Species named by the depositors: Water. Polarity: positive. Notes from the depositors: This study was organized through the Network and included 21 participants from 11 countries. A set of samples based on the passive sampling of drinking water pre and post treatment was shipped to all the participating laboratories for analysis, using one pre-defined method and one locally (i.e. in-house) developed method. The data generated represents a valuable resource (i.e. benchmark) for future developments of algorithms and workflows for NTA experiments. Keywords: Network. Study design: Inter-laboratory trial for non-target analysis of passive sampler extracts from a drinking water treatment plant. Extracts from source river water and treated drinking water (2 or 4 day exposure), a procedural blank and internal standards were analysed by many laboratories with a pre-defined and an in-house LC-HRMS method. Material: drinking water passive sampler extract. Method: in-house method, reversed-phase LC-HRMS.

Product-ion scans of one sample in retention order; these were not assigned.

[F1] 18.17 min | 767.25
281.049 = 13 | 283.048 = 10 | 285.047 = 9 | 336.058 = 9 | 338.036 = 9 | 338.044 = 19 | 340.044 = 17 | 341.015 = 10 | 343.010 = 10 | 355.071 = 16 |
371.089 = 18 | 393.042 = 9 | 419.314 = 22 | 429.086 = 11 | 441.298 = 100 | 442.294 = 25 | 442.309 = 23 | 444.055 = 9 | 445.119 = 9 | 446.042 = 11 |
446.066 = 12 | 497.059 = 9

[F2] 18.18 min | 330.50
75.028 = 100 | 76.027 = 8 | 77.024 = 4 | 89.060 = 4 | 117.072 = 33 | 118.072 = 5 | 119.070 = 5 | 242.223 = 7 | 286.218 = 32 | 287.221 = 7 |
326.378 = 5 | 328.259 = 14

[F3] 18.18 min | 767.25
285.045 = 11 | 336.048 = 14 | 338.047 = 24 | 340.049 = 22 | 342.039 = 9 | 342.997 = 9 | 355.066 = 9 | 391.050 = 17 | 393.050 = 10 | 419.311 = 39 |
420.317 = 16 | 441.298 = 100 | 442.300 = 27 | 444.049 = 15 | 446.040 = 15 | 446.058 = 14 | 448.044 = 12 | 497.038 = 9 | 497.066 = 9 | 499.059 = 12

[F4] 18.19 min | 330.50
75.025 = 100 | 76.026 = 7 | 77.024 = 4 | 117.070 = 16 | 118.075 = 3 | 242.232 = 6 | 286.218 = 18 | 287.221 = 3 | 328.264 = 5

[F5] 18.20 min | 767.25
275.163 = 10 | 283.058 = 8 | 285.045 = 8 | 336.055 = 13 | 338.049 = 27 | 340.055 = 21 | 342.037 = 9 | 342.047 = 15 | 343.008 = 9 | 391.048 = 16 |
393.047 = 16 | 393.061 = 10 | 419.317 = 40 | 420.323 = 15 | 441.295 = 100 | 442.300 = 30 | 444.058 = 12 | 446.040 = 10 | 446.052 = 14 | 448.047 = 12 |
499.043 = 8

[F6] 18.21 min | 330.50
71.086 = 3 | 75.026 = 100 | 76.023 = 8 | 76.027 = 10 | 77.022 = 3 | 88.058 = 4 | 117.064 = 7 | 117.072 = 35 | 118.074 = 5 | 242.225 = 5 |
286.215 = 25 | 286.239 = 3 | 287.221 = 9 | 326.380 = 3 | 328.271 = 9

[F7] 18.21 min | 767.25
127.147 = 14 | 285.047 = 16 | 336.058 = 25 | 338.049 = 42 | 340.052 = 35 | 342.042 = 16 | 391.051 = 22 | 393.053 = 19 | 419.314 = 46 | 420.334 = 13 |
441.298 = 100 | 442.306 = 35 | 444.064 = 19 | 446.052 = 20 | 448.044 = 13 | 499.043 = 12

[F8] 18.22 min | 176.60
65.039 = 11 | 65.043 = 3 | 67.028 = 19 | 67.033 = 6 | 77.038 = 5 | 77.040 = 6 | 79.054 = 3 | 81.043 = 3 | 81.045 = 3 | 82.052 = 100 |
83.050 = 5 | 83.053 = 5 | 83.058 = 9 | 85.039 = 5 | 85.043 = 3 | 91.053 = 14 | 91.056 = 16 | 97.038 = 7 | 97.041 = 8 | 99.057 = 3 |
105.071 = 3 | 119.049 = 3 | 123.076 = 3 | 123.083 = 5 | 124.086 = 15 | 124.089 = 10 | 149.022 = 8 | 149.025 = 8

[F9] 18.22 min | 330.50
75.026 = 100 | 76.027 = 7 | 77.023 = 4 | 117.064 = 6 | 117.072 = 33 | 118.075 = 5 | 119.066 = 4 | 185.119 = 3 | 242.225 = 8 | 286.215 = 27 |
287.211 = 3 | 287.221 = 7 | 288.223 = 3 | 326.375 = 4 | 328.251 = 6 | 328.269 = 8

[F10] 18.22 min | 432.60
71.085 = 61 | 72.087 = 3 | 85.100 = 39 | 86.105 = 3 | 127.147 = 8 | 149.023 = 100 | 150.026 = 8 | 167.035 = 3 | 293.178 = 2

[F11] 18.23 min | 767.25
71.085 = 8 | 127.150 = 10 | 285.052 = 10 | 336.050 = 23 | 338.047 = 35 | 340.029 = 10 | 340.047 = 22 | 342.039 = 9 | 343.003 = 9 | 391.045 = 10 |
391.062 = 10 | 393.042 = 14 | 419.317 = 46 | 420.314 = 8 | 441.292 = 100 | 442.297 = 30 | 442.309 = 28 | 444.052 = 11 | 446.058 = 11 | 448.047 = 9 |
499.049 = 8

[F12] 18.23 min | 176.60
65.038 = 13 | 65.040 = 9 | 67.028 = 19 | 75.023 = 4 | 75.026 = 4 | 77.038 = 7 | 77.040 = 8 | 79.053 = 4 | 81.044 = 4 | 81.048 = 5 |
82.052 = 100 | 83.051 = 4 | 83.054 = 8 | 83.056 = 9 | 83.059 = 5 | 91.055 = 24 | 97.038 = 7 | 97.041 = 5 | 105.068 = 3 | 119.048 = 5 |
123.080 = 7 | 123.084 = 4 | 124.085 = 15 | 124.088 = 21 | 124.091 = 9 | 124.096 = 4 | 149.020 = 12 | 149.025 = 11

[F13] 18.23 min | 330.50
75.027 = 100 | 76.026 = 8 | 77.023 = 5 | 117.072 = 24 | 117.081 = 5 | 242.221 = 4 | 242.230 = 7 | 286.211 = 31 | 287.221 = 5 | 326.376 = 4 |
328.269 = 10

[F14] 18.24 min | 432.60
71.085 = 46 | 72.089 = 2 | 85.100 = 30 | 127.148 = 10 | 149.022 = 100 | 150.026 = 8 | 167.032 = 3 | 167.035 = 4 | 275.161 = 2 | 275.171 = 2 |
293.173 = 3

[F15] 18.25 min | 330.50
71.084 = 2 | 75.024 = 100 | 76.026 = 7 | 77.021 = 5 | 88.057 = 2 | 97.098 = 2 | 117.071 = 27 | 118.072 = 4 | 242.230 = 4 | 286.187 = 3 |
286.218 = 24 | 287.214 = 7 | 288.219 = 2 | 326.371 = 2 | 328.259 = 14 | 328.274 = 9

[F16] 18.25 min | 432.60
71.085 = 62 | 72.087 = 3 | 85.100 = 37 | 86.105 = 2 | 127.148 = 10 | 149.024 = 100 | 150.026 = 8 | 167.037 = 3 | 275.154 = 2 | 293.171 = 2

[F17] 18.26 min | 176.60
65.038 = 10 | 65.040 = 10 | 67.029 = 20 | 69.057 = 3 | 75.027 = 3 | 77.035 = 6 | 77.038 = 9 | 77.042 = 7 | 81.043 = 4 | 82.052 = 100 |
83.051 = 5 | 83.054 = 6 | 83.057 = 8 | 85.039 = 4 | 85.041 = 3 | 91.053 = 25 | 92.055 = 3 | 97.034 = 4 | 97.039 = 7 | 99.055 = 3 |
119.052 = 3 | 123.078 = 4 | 123.083 = 3 | 124.085 = 9 | 124.090 = 13 | 149.019 = 10 | 149.024 = 10 | 149.029 = 7

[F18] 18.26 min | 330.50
75.027 = 100 | 76.026 = 6 | 77.021 = 6 | 77.027 = 5 | 87.047 = 3 | 88.060 = 3 | 89.058 = 3 | 98.984 = 3 | 117.072 = 19 | 118.077 = 3 |
242.226 = 5 | 286.219 = 31 | 287.224 = 8 | 288.229 = 5 | 328.259 = 8 | 328.270 = 10 | 328.285 = 5

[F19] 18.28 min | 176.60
65.039 = 12 | 67.029 = 26 | 69.042 = 5 | 69.046 = 5 | 70.064 = 4 | 75.025 = 10 | 75.027 = 8 | 77.037 = 10 | 77.038 = 10 | 77.040 = 11 |
77.044 = 4 | 79.053 = 5 | 81.043 = 4 | 81.070 = 4 | 82.053 = 100 | 83.055 = 7 | 83.059 = 5 | 91.052 = 24 | 91.056 = 24 | 91.059 = 15 |
97.043 = 5 | 119.049 = 8 | 119.054 = 5 | 123.080 = 5 | 124.086 = 17 | 124.091 = 16 | 149.022 = 17 | 149.025 = 22

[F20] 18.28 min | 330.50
75.026 = 100 | 76.025 = 5 | 77.023 = 4 | 117.074 = 23 | 118.080 = 2 | 119.068 = 2 | 242.219 = 2 | 242.232 = 10 | 286.220 = 24 | 287.219 = 7 |
287.231 = 5 | 326.370 = 2 | 328.261 = 9

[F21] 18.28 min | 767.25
127.145 = 15 | 275.168 = 14 | 285.043 = 10 | 336.056 = 15 | 338.050 = 30 | 340.057 = 23 | 342.050 = 10 | 391.042 = 15 | 393.059 = 12 | 419.311 = 56 |
420.320 = 18 | 441.307 = 100 | 442.306 = 29 | 444.058 = 16 | 446.040 = 14 | 446.064 = 15 | 448.047 = 12

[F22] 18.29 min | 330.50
75.027 = 100 | 76.025 = 7 | 77.022 = 7 | 117.075 = 39 | 118.080 = 4 | 242.220 = 4 | 286.212 = 27 | 287.223 = 5 | 288.220 = 5 | 326.364 = 5 |
328.255 = 9 | 328.271 = 12

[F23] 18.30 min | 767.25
71.086 = 6 | 127.146 = 10 | 133.088 = 9 | 275.158 = 8 | 336.047 = 8 | 338.051 = 16 | 340.046 = 11 | 391.041 = 14 | 393.044 = 7 | 419.313 = 35 |
420.316 = 11 | 441.267 = 11 | 441.297 = 100 | 442.299 = 28 | 444.051 = 9 | 444.066 = 11 | 446.054 = 11 | 448.043 = 7 | 499.057 = 8

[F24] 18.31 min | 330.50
75.026 = 100 | 76.027 = 7 | 77.024 = 3 | 117.058 = 3 | 117.073 = 17 | 118.072 = 4 | 242.227 = 6 | 286.215 = 26 | 287.218 = 6 | 288.218 = 3 |
326.367 = 3 | 328.258 = 8

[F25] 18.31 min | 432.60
71.086 = 53 | 72.087 = 2 | 85.102 = 32 | 127.146 = 9 | 149.021 = 100 | 150.027 = 7 | 167.029 = 2 | 167.033 = 2 | 167.035 = 2 | 275.165 = 3 |
293.172 = 2

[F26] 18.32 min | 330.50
75.027 = 100 | 76.026 = 8 | 77.023 = 4 | 88.059 = 3 | 117.071 = 18 | 118.072 = 4 | 186.218 = 3 | 242.232 = 8 | 286.218 = 29 | 287.214 = 5 |
326.370 = 3 | 328.269 = 9

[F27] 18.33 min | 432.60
71.085 = 31 | 85.101 = 17 | 127.148 = 5 | 149.023 = 100 | 150.026 = 5 | 275.166 = 2

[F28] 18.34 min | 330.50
75.026 = 100 | 76.027 = 8 | 77.022 = 5 | 88.061 = 3 | 117.077 = 27 | 118.079 = 3 | 121.100 = 3 | 242.228 = 6 | 243.234 = 3 | 286.192 = 3 |
286.216 = 24 | 287.219 = 8 | 326.371 = 3 | 328.256 = 7 | 328.269 = 12

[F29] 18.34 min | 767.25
127.149 = 10 | 275.164 = 9 | 336.053 = 8 | 338.032 = 6 | 338.050 = 14 | 340.047 = 9 | 343.011 = 6 | 391.054 = 10 | 393.051 = 10 | 419.320 = 41 |
420.317 = 18 | 441.298 = 100 | 441.331 = 7 | 442.300 = 29 | 443.304 = 8 | 444.052 = 9 | 446.040 = 7 | 448.053 = 7 | 501.065 = 6

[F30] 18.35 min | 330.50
75.026 = 100 | 76.027 = 10 | 77.019 = 3 | 77.024 = 6 | 88.059 = 3 | 98.985 = 3 | 117.073 = 25 | 185.117 = 4 | 242.225 = 8 | 242.234 = 5 |
286.218 = 34 | 287.219 = 8 | 288.219 = 3 | 326.375 = 5 | 328.266 = 11
